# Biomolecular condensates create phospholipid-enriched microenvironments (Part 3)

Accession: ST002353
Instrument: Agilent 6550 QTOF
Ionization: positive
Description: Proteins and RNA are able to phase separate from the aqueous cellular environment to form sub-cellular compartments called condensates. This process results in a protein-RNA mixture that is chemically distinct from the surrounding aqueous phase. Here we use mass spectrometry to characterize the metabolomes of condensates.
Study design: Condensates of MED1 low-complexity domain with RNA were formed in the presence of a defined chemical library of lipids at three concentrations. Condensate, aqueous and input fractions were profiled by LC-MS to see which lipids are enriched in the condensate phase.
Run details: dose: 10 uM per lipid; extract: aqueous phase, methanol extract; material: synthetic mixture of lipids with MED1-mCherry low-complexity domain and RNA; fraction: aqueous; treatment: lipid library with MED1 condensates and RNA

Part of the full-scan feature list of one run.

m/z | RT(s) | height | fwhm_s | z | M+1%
340.394 | 589 | 1.2e4 | 4 | - | -
238.146 | 589 | 1.1e4 | 7 | - | -
234.187 | 589 | 1.1e4 | 7 | - | -
557.097 | 589 | 1.1e4 | 5 | - | -
345.237 | 589 | 1.1e4 | 5 | - | -
425.375 | 589 | 1.1e4 | 5 | - | -
170.118 | 589 | 1.0e4 | 6 | - | -
134.045 | 589 | 9.9e3 | 5 | - | -
443.348 | 589 | 9.4e3 | 6 | - | -
343.294 | 589 | 9.4e3 | 4 | - | -
354.235 | 589 | 9.1e3 | 4 | - | -
252.240 | 589 | 8.8e3 | 4 | - | -
193.159 | 590 | 2.5e4 | 8 | - | -
210.186 | 590 | 2.4e4 | 7 | - | -
224.129 | 590 | 2.1e4 | 28 | - | -
172.206 | 590 | 2.0e4 | 6 | - | -
323.270 | 590 | 1.6e4 | 6 | - | -
279.162 | 590 | 1.6e4 | 9 | - | -
153.091 | 590 | 1.5e4 | 4 | - | -
236.165 | 590 | 1.4e4 | 8 | - | -
420.332 | 590 | 1.3e4 | 9 | - | -
200.201 | 590 | 1.3e4 | 4 | - | -
321.315 | 590 | 1.2e4 | 8 | - | -
214.144 | 590 | 1.2e4 | 6 | - | -
269.248 | 590 | 1.2e4 | 7 | - | -
455.384 | 590 | 1.2e4 | 6 | - | -
349.329 | 591 | 1.5e4 | 12 | - | -
255.233 | 591 | 1.3e4 | 9 | - | -
305.222 | 591 | 1.3e4 | 7 | - | -
330.070 | 592 | 3.0e4 | 16 | - | -
445.290 | 592 | 2.1e4 | 20 | - | -
316.100 | 592 | 1.9e4 | 12 | - | -
640.125 | 592 | 1.6e4 | 4 | - | -
433.157 | 594 | 2.7e4 | 10 | - | -
872.543 | 594 | 2.2e4 | 18 | - | -
370.092 | 595 | 3.1e4 | 14 | - | -
247.093 | 596 | 3.6e4 | 14 | - | -
246.109 | 596 | 2.8e4 | 11 | - | -
181.170 | 597 | 2.8e4 | 15 | - | -
227.205 | 597 | 1.5e4 | 13 | - | -
309.254 | 598 | 3.2e4 | 13 | - | -
337.213 | 599 | 2.3e4 | 10 | - | -
184.206 | 599 | 2.1e4 | 8 | - | -
214.253 | 599 | 1.8e4 | 7 | - | -
339.229 | 599 | 1.5e4 | 7 | - | -
211.181 | 600 | 3.3e4 | 15 | - | -
561.111 | 600 | 2.0e4 | 7 | - | -
658.126 | 600 | 1.5e4 | 4 | - | -
297.208 | 600 | 1.4e4 | 6 | - | -
689.066 | 600 | 1.3e4 | 4 | - | -
212.119 | 601 | 2.9e4 | 8 | - | -
354.984 | 601 | 1.7e4 | 5 | - | -
474.269 | 601 | 1.3e4 | 6 | - | -
383.328 | 601 | 1.2e4 | 6 | - | -
584.115 | 601 | 1.2e4 | 4 | - | -
482.307 | 602 | 2.9e4 | 16 | 2 | 48
582.119 | 602 | 2.5e4 | 6 | - | -
371.289 | 602 | 1.6e4 | 8 | - | -
384.257 | 602 | 1.4e4 | 5 | - | -
946.580 | 602 | 1.4e4 | 5 | - | -
343.260 | 602 | 1.4e4 | 6 | - | -
413.338 | 602 | 1.3e4 | 5 | - | -
319.167 | 602 | 1.2e4 | 4 | - | -
318.299 | 603 | 3.5e4 | 9 | - | -
213.193 | 603 | 2.7e4 | 11 | - | -
367.223 | 603 | 1.6e4 | 8 | - | -
350.057 | 603 | 1.6e4 | 9 | - | -
414.256 | 604 | 1.9e4 | 7 | - | -
285.218 | 604 | 1.3e4 | 5 | - | -
241.217 | 604 | 1.2e4 | 5 | - | -
236.165 | 604 | 1.2e4 | 6 | - | -
309.042 | 604 | 1.2e4 | 5 | - | -
293.009 | 605 | 2.2e4 | 8 | - | -
313.246 | 605 | 1.4e4 | 7 | - | -
428.270 | 606 | 2.7e4 | 8 | - | -
360.289 | 606 | 2.0e4 | 12 | - | -
291.130 | 608 | 2.7e4 | 12 | - | -
185.056 | 608 | 2.5e4 | 14 | - | -
199.120 | 608 | 1.8e4 | 16 | - | -
199.178 | 609 | 2.3e4 | 11 | - | -
585.225 | 610 | 3.4e4 | 12 | - | -
349.018 | 610 | 2.2e4 | 20 | - | -
256.300 | 613 | 2.4e4 | 8 | - | -
157.170 | 613 | 1.9e4 | 7 | - | -
145.097 | 614 | 2.1e4 | 8 | - | -
183.077 | 614 | 1.9e4 | 7 | - | -
342.015 | 614 | 1.6e4 | 7 | - | -
220.171 | 615 | 1.8e4 | 7 | - | -
353.236 | 615 | 1.7e4 | 6 | - | -
327.265 | 615 | 1.7e4 | 8 | - | -
721.507 | 615 | 1.6e4 | 6 | - | -
362.308 | 615 | 1.5e4 | 5 | - | -
385.306 | 615 | 1.4e4 | 5 | - | -
773.587 | 616 | 1.7e4 | 6 | - | -
311.200 | 616 | 1.6e4 | 9 | - | -
121.051 | 616 | 1.6e4 | 10 | - | -
132.102 | 617 | 2.0e4 | 6 | - | -
167.082 | 617 | 1.7e4 | 4 | - | -
144.138 | 617 | 1.7e4 | 7 | - | -
237.221 | 617 | 1.6e4 | 8 | - | -
213.186 | 617 | 1.6e4 | 5 | - | -
922.010 | 617 | 1.2e4 | 4 | - | -
222.115 | 618 | 2.7e4 | 43 | - | -
146.117 | 618 | 2.2e4 | 6 | - | -
385.091 | 618 | 2.2e4 | 9 | - | -
322.133 | 618 | 2.2e4 | 10 | - | -
331.054 | 618 | 1.8e4 | 5 | - | -
467.303 | 618 | 1.7e4 | 8 | - | -
235.095 | 618 | 1.7e4 | 8 | - | -
313.248 | 618 | 1.6e4 | 6 | - | -
355.296 | 618 | 1.5e4 | 5 | - | -
267.209 | 619 | 2.1e4 | 9 | - | -
825.088 | 619 | 1.6e4 | 4 | - | -
255.231 | 619 | 1.3e4 | 4 | - | -
262.238 | 620 | 3.3e4 | 7 | - | -
371.076 | 620 | 2.9e4 | 8 | - | -
493.240 | 620 | 2.7e4 | 5 | - | -
130.123 | 620 | 2.7e4 | 6 | - | -
276.206 | 620 | 2.3e4 | 5 | - | -
191.118 | 620 | 2.2e4 | 6 | - | -
116.143 | 620 | 2.2e4 | 5 | - | -
990.605 | 620 | 1.7e4 | 6 | - | -
85.010 | 621 | 1.7e4 | 4 | - | -
241.216 | 621 | 1.5e4 | 7 | - | -
141.102 | 622 | 2.5e4 | 5 | - | -
239.210 | 623 | 3.5e4 | 7 | - | -
393.082 | 623 | 3.4e4 | 5 | - | -
196.046 | 623 | 2.6e4 | 4 | - | -
152.107 | 623 | 2.4e4 | 6 | - | -
728.232 | 624 | 3.5e4 | 4 | - | -
921.225 | 624 | 3.4e4 | 7 | - | -
899.249 | 624 | 3.1e4 | 6 | - | -
104.071 | 624 | 2.1e4 | 5 | - | -
136.112 | 625 | 3.3e4 | 4 | - | -
129.102 | 626 | 2.3e4 | 10 | - | -
206.031 | 627 | 3.0e4 | 5 | - | -
379.085 | 628 | 2.5e4 | 5 | - | -
337.061 | 629 | 2.7e4 | 6 | - | -
943.223 | 631 | 2.4e4 | 6 | - | -
352.256 | 632 | 2.8e4 | 7 | - | -
202.180 | 633 | 2.2e4 | 4 | - | -
526.334 | 634 | 2.9e4 | 4 | - | -
411.286 | 634 | 1.9e4 | 4 | - | -
335.038 | 637 | 3.2e4 | 5 | - | -
237.112 | 639 | 3.3e4 | 11 | - | -
176.140 | 678 | 2.9e4 | 33 | - | -
473.265 | 682 | 2.9e4 | 141 | - | -
353.156 | 682 | 2.1e4 | 86 | - | -
205.119 | 684 | 1.9e4 | 5 | - | -
179.020 | 690 | 2.4e4 | 10 | - | -
411.286 | 693 | 1.7e4 | 18 | - | -
352.256 | 715 | 2.4e4 | 117 | - | -
222.116 | 716 | 1.6e4 | 20 | - | -
922.010 | 718 | 1.5e4 | 10 | - | -
189.087 | 719 | 3.5e4 | 16 | - | -
413.284 | 719 | 2.4e4 | 116 | - | -
420.332 | 719 | 1.6e4 | 17 | - | -
102.055 | 722 | 2.3e4 | 8 | - | -
461.359 | 723 | 2.5e4 | 137 | - | -
173.092 | 728 | 2.1e4 | 27 | - | -
383.254 | 730 | 3.4e4 | 158 | - | -
353.234 | 731 | 1.6e4 | 14 | - | -
366.170 | 734 | 3.1e4 | 125 | - | -
225.160 | 737 | 3.4e4 | 10 | - | -
643.407 | 739 | 1.7e4 | 16 | - | -
330.099 | 746 | 1.5e4 | 9 | - | -
724.452 | 747 | 2.9e4 | 16 | 2 | 73
665.420 | 748 | 2.4e4 | 24 | - | -
411.286 | 751 | 1.7e4 | 15 | - | -
420.332 | 755 | 1.7e4 | 39 | - | -
746.464 | 756 | 2.1e4 | 12 | - | -
251.237 | 761 | 2.6e4 | 233 | - | -
687.434 | 764 | 2.4e4 | 26 | 2 | 68
709.948 | 773 | 1.9e4 | 16 | - | -
709.447 | 776 | 2.5e4 | 30 | - | -
731.460 | 786 | 2.6e4 | 31 | - | -
731.961 | 791 | 1.9e4 | 16 | - | -
753.473 | 799 | 2.5e4 | 26 | 2 | 78
775.486 | 810 | 2.3e4 | 16 | - | -
310.122 | 830 | 2.1e4 | 26 | - | -
249.108 | 832 | 2.1e4 | 32 | - | -
449.147 | 840 | 3.3e4 | 14 | - | -
451.305 | 840 | 1.8e4 | 6 | - | -
112.087 | 842 | 3.0e4 | 14 | - | -
417.286 | 844 | 3.1e4 | 18 | - | -
465.308 | 844 | 2.4e4 | 12 | - | -
42.033 | 845 | 2.2e4 | 11 | - | -
249.108 | 877 | 2.4e4 | 62 | - | -
187.072 | 878 | 2.6e4 | 57 | - | -
322.133 | 946 | 3.2e4 | 327 | - | -
461.359 | 946 | 1.7e4 | 8 | - | -
119.083 | 948 | 2.0e4 | 9 | - | -
251.237 | 952 | 1.8e4 | 10 | - | -
185.164 | 984 | 1.8e4 | 35 | - | -
222.117 | 985 | 1.3e4 | 61 | - | -
630.156 | 997 | 1.4e4 | 33 | - | -
60.063 | 998 | 8.5e3 | 56 | - | -
269.248 | 1001 | 9.2e3 | 49 | - | -
366.170 | 1003 | 3.5e4 | 60 | 1 | 23
318.088 | 1003 | 1.3e4 | 30 | - | -
393.058 | 1003 | 1.1e4 | 24 | - | -
370.257 | 1004 | 9.9e3 | 57 | - | -
965.207 | 1009 | 1.1e4 | 30 | - | -
332.104 | 1009 | 7.0e3 | 16 | - | -
278.194 | 1010 | 3.4e4 | 622 | - | -
987.189 | 1011 | 9.8e3 | 27 | - | -
328.112 | 1011 | 9.4e3 | 26 | - | -
313.244 | 1011 | 8.4e3 | 157 | - | -
344.115 | 1013 | 1.5e4 | 37 | - | -
60.044 | 1013 | 5.1e3 | 46 | - | -
385.268 | 1014 | 1.1e4 | 51 | - | -
199.170 | 1014 | 7.3e3 | 61 | - | -
321.315 | 1014 | 5.7e3 | 57 | - | -
309.041 | 1015 | 1.9e4 | 66 | - | -
341.280 | 1015 | 7.4e3 | 5 | - | -
383.326 | 1015 | 6.0e3 | 146 | - | -
292.191 | 1015 | 4.9e3 | 44 | - | -
357.275 | 1016 | 6.6e3 | 138 | - | -
537.024 | 1016 | 4.6e3 | 21 | - | -
177.088 | 1017 | 1.1e4 | 36 | - | -
371.319 | 1017 | 9.2e3 | 159 | - | -
311.201 | 1017 | 7.0e3 | 16 | - | -
285.242 | 1017 | 5.6e3 | 133 | - | -
340.083 | 1017 | 5.1e3 | 37 | - | -
343.290 | 1017 | 4.3e3 | 13 | - | -
415.244 | 1017 | 4.0e3 | 26 | - | -
1009.170 | 1018 | 7.2e3 | 32 | - | -
407.073 | 1018 | 5.1e3 | 9 | - | -
397.342 | 1018 | 5.1e3 | 63 | - | -
352.256 | 1019 | 1.6e4 | 206 | - | -
376.211 | 1019 | 1.4e4 | 44 | - | -
312.227 | 1019 | 5.2e3 | 128 | - | -
345.117 | 1019 | 3.3e3 | 12 | - | -
331.044 | 1019 | 3.1e3 | 6 | - | -
263.237 | 1020 | 4.5e3 | 44 | - | -
311.294 | 1020 | 4.0e3 | 125 | - | -
95.086 | 1020 | 3.9e3 | 53 | - | -
199.133 | 1020 | 3.6e3 | 74 | - | -
275.175 | 1021 | 6.3e3 | 141 | - | -
1031.152 | 1021 | 5.2e3 | 34 | - | -
203.106 | 1021 | 3.7e3 | 41 | - | -
161.096 | 1021 | 3.6e3 | 50 | - | -
473.265 | 1022 | 1.7e4 | 183 | - | -
368.096 | 1022 | 1.4e4 | 61 | - | -
327.260 | 1022 | 8.3e3 | 94 | - | -
341.278 | 1022 | 7.9e3 | 55 | - | -
399.320 | 1022 | 6.1e3 | 134 | - | -
208.134 | 1022 | 3.7e3 | 31 | - | -
665.150 | 1022 | 3.4e3 | 56 | - | -
349.017 | 1022 | 3.2e3 | 47 | - | -
342.015 | 1022 | 2.7e3 | 20 | - | -
716.492 | 1022 | 2.5e3 | 20 | - | -
237.184 | 1022 | 2.5e3 | 12 | - | -
833.655 | 1023 | 4.1e3 | 18 | - | -
455.385 | 1023 | 3.0e3 | 36 | - | -
429.327 | 1023 | 2.9e3 | 9 | - | -
218.140 | 1023 | 2.8e3 | 37 | - | -
117.114 | 1023 | 2.5e3 | 10 | - | -
673.117 | 1024 | 3.4e4 | 154 | 1 | 26
176.140 | 1024 | 1.3e4 | 175 | - | -
311.194 | 1024 | 7.6e3 | 9 | - | -
371.290 | 1024 | 7.0e3 | 58 | - | -
225.145 | 1024 | 4.2e3 | 20 | - | -
341.309 | 1024 | 3.8e3 | 77 | - | -
369.341 | 1024 | 3.2e3 | 44 | - | -
225.185 | 1024 | 3.0e3 | 27 | - | -
129.066 | 1024 | 2.7e3 | 14 | - | -
350.242 | 1024 | 2.3e3 | 13 | - | -
695.099 | 1025 | 2.4e4 | 148 | - | -
369.309 | 1025 | 6.2e3 | 138 | - | -
387.285 | 1025 | 4.1e3 | 29 | - | -
399.356 | 1025 | 3.7e3 | 119 | - | -
397.372 | 1025 | 3.0e3 | 7 | - | -
260.185 | 1025 | 2.9e3 | 23 | - | -
269.139 | 1025 | 2.2e3 | 5 | - | -
457.360 | 1025 | 2.2e3 | 22 | - | -
345.204 | 1025 | 2.0e3 | 11 | - | -
208.170 | 1026 | 6.0e3 | 37 | - | -
286.240 | 1026 | 3.2e3 | 41 | - | -
653.140 | 1026 | 3.2e3 | 19 | - | -
280.197 | 1026 | 3.1e3 | 12 | - | -
185.118 | 1026 | 2.9e3 | 45 | - | -
1053.134 | 1026 | 2.9e3 | 54 | - | -
102.091 | 1026 | 2.5e3 | 22 | - | -
165.091 | 1026 | 2.3e3 | 4 | - | -
400.252 | 1026 | 2.1e3 | 18 | - | -
352.232 | 1027 | 3.2e4 | 266 | - | -
225.132 | 1027 | 7.0e3 | 37 | - | -
413.335 | 1027 | 5.7e3 | 42 | - | -
411.358 | 1027 | 5.1e3 | 127 | - | -
354.284 | 1027 | 3.1e3 | 13 | - | -
216.161 | 1027 | 2.2e3 | 20 | - | -
267.231 | 1027 | 2.1e3 | 18 | - | -
415.279 | 1027 | 1.9e3 | 13 | - | -
257.182 | 1028 | 3.8e3 | 19 | - | -
443.343 | 1028 | 3.7e3 | 42 | - | -
195.103 | 1028 | 3.3e3 | 8 | - | -
229.144 | 1028 | 3.1e3 | 116 | - | -
401.339 | 1028 | 2.7e3 | 23 | - | -
1010.173 | 1028 | 2.5e3 | 20 | - | -
261.242 | 1028 | 2.3e3 | 4 | - | -
371.196 | 1028 | 2.2e3 | 16 | - | -
696.101 | 1029 | 7.0e3 | 130 | - | -
357.309 | 1029 | 4.5e3 | 57 | - | -
715.489 | 1029 | 4.5e3 | 34 | - | -
287.196 | 1029 | 4.1e3 | 69 | - | -
219.139 | 1029 | 3.7e3 | 56 | - | -
197.154 | 1029 | 2.6e3 | 43 | - | -
331.261 | 1029 | 2.4e3 | 12 | - | -
258.208 | 1029 | 2.1e3 | 12 | - | -
333.172 | 1030 | 8.8e3 | 19 | 1 | 27
343.258 | 1030 | 6.0e3 | 104 | - | -
301.241 | 1030 | 3.4e3 | 14 | - | -
386.271 | 1030 | 3.2e3 | 8 | - | -
137.060 | 1030 | 2.9e3 | 19 | - | -
183.138 | 1030 | 2.6e3 | 25 | - | -
171.104 | 1030 | 2.4e3 | 21 | - | -
367.002 | 1030 | 2.3e3 | 7 | - | -
355.295 | 1031 | 7.6e3 | 148 | - | -
327.258 | 1031 | 6.9e3 | 22 | - | -
383.358 | 1031 | 2.9e3 | 28 | - | -
450.342 | 1031 | 2.7e3 | 37 | - | -
305.172 | 1031 | 2.7e3 | 11 | - | -
331.042 | 1031 | 2.5e3 | 13 | - | -
343.228 | 1032 | 3.4e3 | 8 | - | -
1040.100 | 1032 | 3.1e3 | 32 | - | -
263.166 | 1032 | 3.0e3 | 11 | - | -
300.252 | 1032 | 2.7e3 | 20 | - | -
339.327 | 1032 | 2.2e3 | 21 | - | -
643.484 | 1032 | 1.9e3 | 9 | - | -
343.293 | 1033 | 3.5e3 | 36 | - | -
253.180 | 1033 | 2.8e3 | 22 | - | -
1075.116 | 1033 | 2.1e3 | 31 | - | -
379.283 | 1033 | 2.1e3 | 10 | - | -
265.179 | 1034 | 6.2e3 | 133 | - | -
330.260 | 1034 | 2.7e3 | 15 | - | -
228.203 | 1034 | 1.9e3 | 12 | - | -
353.261 | 1035 | 5.1e3 | 36 | - | -
195.101 | 1035 | 4.1e3 | 7 | - | -
141.091 | 1035 | 2.7e3 | 16 | - | -
401.209 | 1035 | 2.2e3 | 22 | - | -
324.188 | 1035 | 2.0e3 | 7 | - | -
372.312 | 1036 | 2.7e3 | 11 | - | -
250.146 | 1036 | 1.9e3 | 11 | - | -
222.148 | 1037 | 3.4e3 | 44 | - | -
314.272 | 1037 | 3.3e3 | 10 | - | -
153.090 | 1037 | 3.0e3 | 35 | - | -
253.105 | 1037 | 2.6e3 | 7 | - | -
281.247 | 1037 | 2.4e3 | 37 | - | -
338.241 | 1037 | 2.3e3 | 8 | - | -
375.248 | 1037 | 2.1e3 | 16 | - | -
254.176 | 1037 | 2.0e3 | 9 | - | -
427.286 | 1038 | 2.6e3 | 11 | - | -
257.075 | 1038 | 2.3e3 | 8 | - | -
349.307 | 1038 | 1.9e3 | 8 | - | -
660.082 | 1039 | 6.9e3 | 39 | - | -
705.049 | 1039 | 3.8e3 | 42 | - | -
356.314 | 1039 | 3.1e3 | 36 | - | -
224.208 | 1039 | 1.9e3 | 11 | - | -
727.031 | 1040 | 3.8e3 | 41 | - | -
227.128 | 1040 | 2.3e3 | 18 | - | -
682.064 | 1041 | 8.8e3 | 42 | - | -
299.235 | 1041 | 6.8e3 | 10 | - | -
734.975 | 1041 | 2.7e3 | 23 | - | -
355.257 | 1041 | 2.5e3 | 8 | - | -
291.159 | 1041 | 2.0e3 | 9 | - | -
386.321 | 1041 | 1.8e3 | 7 | - | -
347.013 | 1042 | 2.9e4 | 42 | - | -
302.020 | 1042 | 7.3e3 | 36 | - | -
421.333 | 1042 | 4.1e3 | 37 | - | -
167.106 | 1042 | 3.1e3 | 39 | - | -
141.064 | 1042 | 2.5e3 | 24 | - | -
267.122 | 1042 | 2.4e3 | 36 | - | -
323.257 | 1042 | 2.3e3 | 23 | - | -
474.269 | 1043 | 5.3e3 | 60 | - | -
273.180 | 1043 | 3.9e3 | 115 | - | -
243.163 | 1043 | 3.2e3 | 24 | - | -
1062.081 | 1043 | 2.8e3 | 35 | - | -
658.963 | 1043 | 2.4e3 | 6 | - | -
237.184 | 1043 | 2.1e3 | 14 | - | -
284.228 | 1043 | 2.1e3 | 12 | - | -
1084.063 | 1043 | 1.9e3 | 12 | - | -
344.014 | 1044 | 1.3e4 | 40 | 1 | 15
704.046 | 1044 | 1.2e4 | 42 | - | -
328.215 | 1044 | 2.7e3 | 23 | - | -
661.085 | 1044 | 2.4e3 | 10 | - | -
311.197 | 1045 | 5.0e3 | 47 | - | -
638.100 | 1045 | 4.5e3 | 35 | - | -
749.012 | 1045 | 3.9e3 | 40 | - | -
263.167 | 1045 | 3.7e3 | 9 | - | -
683.067 | 1045 | 2.8e3 | 29 | - | -
756.955 | 1045 | 2.6e3 | 25 | - | -
348.014 | 1046 | 6.4e3 | 39 | - | -
280.196 | 1046 | 3.0e3 | 9 | - | -
421.305 | 1046 | 2.6e3 | 8 | - | -
211.171 | 1046 | 2.2e3 | 25 | - | -
345.204 | 1046 | 2.0e3 | 8 | - | -
285.216 | 1047 | 6.0e3 | 39 | - | -
1018.118 | 1047 | 2.9e3 | 32 | - | -
255.122 | 1047 | 2.5e3 | 7 | - | -
